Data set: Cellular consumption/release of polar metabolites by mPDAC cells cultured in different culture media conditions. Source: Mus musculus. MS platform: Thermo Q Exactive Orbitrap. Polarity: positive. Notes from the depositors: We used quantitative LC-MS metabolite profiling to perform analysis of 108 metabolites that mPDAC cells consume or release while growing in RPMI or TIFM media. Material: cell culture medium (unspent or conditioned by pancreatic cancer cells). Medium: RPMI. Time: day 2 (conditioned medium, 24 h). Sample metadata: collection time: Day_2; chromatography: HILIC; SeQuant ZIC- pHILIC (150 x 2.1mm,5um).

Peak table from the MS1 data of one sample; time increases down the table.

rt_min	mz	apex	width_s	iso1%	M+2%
5.43	298.115	1.4e5	16	-	-
5.43	424.058	1.4e5	8	-	-
5.43	246.171	9.3e4	13	-	-
5.43	662.503	8.1e4	19	-	-
5.43	390.322	7.7e4	11	-	-
5.43	487.990	7.3e4	12	-	-
5.43	159.466	7.3e4	40	-	-
5.43	98.831	6.0e4	10	-	-
5.43	151.087	5.7e4	35	-	-
5.43	168.776	5.6e4	61	-	-
5.43	216.327	5.5e4	23	-	-
5.43	169.094	5.5e4	13	-	-
5.43	264.963	5.4e4	18	-	-
5.43	326.197	5.2e4	64	-	-
5.43	154.087	5.2e4	8	-	-
5.43	272.151	5.1e4	42	-	-
5.43	386.328	5.1e4	19	-	-
5.43	85.214	5.0e4	10	-	-
5.43	221.040	4.6e4	37	-	-
5.43	165.625	4.4e4	24	-	-
5.44	190.087	5.1e5	14	11	-
5.44	131.050	4.1e5	14	-	-
5.44	167.084	4.0e5	16	-	-
5.44	149.060	3.7e5	16	-	-
5.44	377.175	1.4e5	11	-	-
5.44	250.043	1.3e5	17	-	-
5.44	638.117	1.2e5	10	-	-
5.44	135.076	1.2e5	12	-	-
5.44	553.874	1.0e5	7	-	-
5.44	168.069	9.7e4	28	-	-
5.44	282.183	7.7e4	12	-	-
5.44	388.343	6.5e4	50	-	-
5.44	138.092	6.0e4	14	-	-
5.44	188.445	5.5e4	54	-	-
5.44	822.687	5.3e4	6	-	-
5.44	162.562	5.2e4	29	-	-
5.44	238.156	4.9e4	17	-	-
5.46	103.054	1.9e5	17	-	-
5.46	277.167	1.5e5	16	-	-
5.46	159.527	1.2e5	18	-	-
5.46	161.097	9.2e4	53	-	-
5.46	204.107	8.9e4	11	-	-
5.46	315.159	8.8e4	12	-	-
5.46	263.136	8.1e4	16	-	-
5.46	523.467	6.7e4	32	-	-
5.46	668.240	6.4e4	12	-	-
5.46	104.062	6.0e4	13	-	-
5.46	119.329	5.4e4	31	-	-
5.46	122.097	4.9e4	20	-	-
5.46	103.956	4.8e4	38	-	-
5.46	162.113	4.6e4	14	-	-
5.46	136.105	4.5e4	23	-	-
5.46	355.341	4.4e4	26	-	-
5.48	118.065	2.9e5	17	-	-
5.48	244.064	1.6e5	14	-	-
5.48	137.083	1.5e5	17	-	-
5.48	77.039	1.1e5	17	-	-
5.48	172.076	9.2e4	16	-	-
5.48	171.139	8.8e4	17	-	-
5.48	107.049	8.5e4	13	-	-
5.48	208.139	8.1e4	13	-	-
5.48	171.077	8.0e4	28	-	-
5.48	667.725	7.7e4	10	-	-
5.48	256.176	6.2e4	19	-	-
5.48	167.053	5.8e4	6	-	-
5.48	229.155	5.8e4	22	-	-
5.48	232.649	5.5e4	25	-	-
5.48	85.210	5.2e4	11	-	-
5.48	211.764	4.9e4	16	-	-
5.48	152.945	4.8e4	13	-	-
5.48	184.731	4.8e4	29	-	-
5.48	284.332	4.7e4	20	-	-
5.48	301.952	4.5e4	11	-	-
5.48	437.024	4.4e4	13	-	-
5.50	210.051	2.9e5	18	-	-
5.50	503.422	2.4e5	16	-	-
5.50	237.137	1.5e5	19	-	-
5.50	174.113	1.5e5	20	-	-
5.50	383.218	1.1e5	25	-	-
5.50	214.065	9.9e4	22	-	-
5.50	209.154	7.4e4	82	-	-
5.50	155.118	6.5e4	14	-	-
5.50	180.045	4.8e4	11	-	-
5.50	205.905	4.7e4	8	-	-
5.50	94.785	4.5e4	12	-	-
5.52	247.141	9.4e4	14	-	-
5.52	166.030	7.8e4	16	-	-
5.52	187.108	7.2e4	47	-	-
5.52	213.114	5.5e4	16	-	-
5.52	188.456	5.3e4	8	-	-
5.54	261.160	6.2e4	26	-	-
5.54	556.364	4.8e4	17	-	-
5.54	459.286	4.7e4	7	-	-
5.56	115.123	1.2e5	107	-	-
5.56	184.118	8.4e4	17	-	-
5.56	213.160	7.1e4	48	-	-
5.56	753.797	5.0e4	10	-	-
5.58	192.144	1.1e5	18	-	-
5.58	176.093	1.0e5	47	-	-
5.58	281.170	8.8e4	38	-	-
